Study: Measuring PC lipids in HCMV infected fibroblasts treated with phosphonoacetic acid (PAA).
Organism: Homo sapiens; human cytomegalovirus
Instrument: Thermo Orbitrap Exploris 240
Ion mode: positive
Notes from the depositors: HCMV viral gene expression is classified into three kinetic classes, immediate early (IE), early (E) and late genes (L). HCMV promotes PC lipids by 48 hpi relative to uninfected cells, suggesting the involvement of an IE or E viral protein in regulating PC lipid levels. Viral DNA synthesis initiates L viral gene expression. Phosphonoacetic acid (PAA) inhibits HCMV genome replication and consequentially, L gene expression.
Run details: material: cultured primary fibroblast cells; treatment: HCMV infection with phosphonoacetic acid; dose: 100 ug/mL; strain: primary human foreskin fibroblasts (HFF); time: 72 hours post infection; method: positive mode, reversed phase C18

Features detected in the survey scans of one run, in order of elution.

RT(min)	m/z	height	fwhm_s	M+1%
12.72	751.6365	2.4e5	6	70
12.72	386.3782	1.9e5	11	-
12.72	867.8207	1.8e5	12	-
12.72	490.3890	1.7e5	15	-
12.72	694.7183	1.6e5	25	-
12.72	726.5021	1.5e5	18	-
12.72	880.8673	1.2e5	5	-
12.72	719.4361	8.2e4	30	-
12.74	810.7903	2.3e5	4	-
12.74	894.8831	1.4e5	7	-
12.74	668.6331	7.0e4	9	-
12.75	1349.2805	7.4e5	4	89
12.75	1354.2364	3.9e5	4	77
12.75	866.8168	2.1e5	12	-
12.75	243.2106	1.0e5	8	-
12.75	287.2732	8.4e4	4	-
12.77	1014.9417	8.4e5	9	72
12.77	972.8949	5.9e5	9	87
12.77	717.5944	5.6e5	5	51
12.77	1091.8976	3.1e5	6	91
12.77	935.8033	2.6e5	10	94
12.77	987.9145	2.6e5	10	-
12.77	942.8480	1.7e5	9	69
12.77	1047.9823	1.7e5	6	74
12.77	760.5845	1.6e5	35	-
12.77	558.4513	7.4e4	28	-
12.79	1380.2526	5.0e5	4	94
12.79	1000.9263	4.7e5	9	72
12.79	951.7776	1.5e5	6	-
12.79	980.8638	1.4e5	13	79
12.79	593.5977	1.2e5	32	-
12.79	444.4046	9.4e4	54	-
12.79	668.6926	8.5e4	8	-
12.79	1065.9631	6.2e4	5	-
12.80	836.8062	5.3e5	6	52
12.80	878.8534	2.7e5	9	57
12.80	920.8999	2.6e5	8	82
12.80	734.6807	2.0e5	8	-
12.80	977.9271	1.9e5	11	-
12.80	893.8711	1.3e5	7	-
12.80	841.7618	1.2e5	7	-
12.80	206.1903	1.1e5	56	-
12.80	933.8588	1.1e5	15	-
12.80	517.4464	9.2e4	42	-
12.80	778.5543	8.1e4	14	-
12.82	892.8329	5.4e5	8	48
12.82	906.8850	1.9e5	6	76
12.82	566.8882	1.8e5	46	-
12.82	892.8680	1.2e5	6	-
12.82	496.4196	7.2e4	22	-
12.83	814.7434	6.5e5	5	51
12.83	856.7905	4.2e5	5	73
12.83	828.7591	3.2e5	5	-
12.83	842.7734	2.8e5	5	58
12.83	777.6519	2.2e5	6	-
12.83	778.6553	1.8e5	4	-
12.83	799.7077	1.4e5	4	-
12.83	1064.9586	8.6e4	6	-
12.83	685.4357	7.1e4	23	-
12.83	574.4464	6.8e4	32	-
12.85	578.4414	1.2e5	46	-
12.85	498.2435	9.1e4	17	-
12.85	545.4389	8.9e4	46	-
12.85	453.4776	8.4e4	19	-
12.85	550.4099	7.9e4	16	-
12.85	556.4420	7.3e4	6	-
12.87	311.2344	1.1e5	31	-
12.87	592.4570	9.1e4	41	-
12.87	318.2443	7.8e4	14	-
12.88	862.8222	3.3e5	7	75
12.88	946.9161	2.0e5	6	57
12.88	904.8686	1.7e5	6	73
12.88	932.8998	1.6e5	8	62
12.88	1943.5226	1.3e5	4	156
12.88	918.8848	9.9e4	6	68
12.88	447.3467	9.8e4	26	-
12.88	533.4393	8.0e4	20	-
12.88	394.3466	6.6e4	13	-
12.90	764.7278	6.0e5	6	68
12.90	806.7749	4.6e5	6	47
12.90	778.7438	3.9e5	6	55
12.90	727.6364	3.8e5	6	52
12.90	792.7594	2.4e5	6	53
12.90	981.2789	1.3e5	5	102
12.90	707.4908	8.3e4	13	-
12.90	738.5501	7.4e4	16	-
12.91	957.8665	3.0e5	14	-
12.91	1002.9404	2.0e5	8	71
12.91	1026.9420	1.1e5	16	73
12.91	210.1852	6.9e4	6	-
12.93	918.8487	2.9e5	10	88
12.93	640.6618	7.6e4	13	-
12.93	815.5850	7.2e4	16	-
12.95	945.8668	1.1e5	8	-
12.95	888.8377	8.3e4	6	-
12.95	724.5336	7.7e4	13	-
12.95	625.2365	6.9e4	8	-
12.96	964.9255	6.5e5	7	91
12.96	922.8790	6.1e5	6	71
12.96	936.8948	4.6e5	6	56
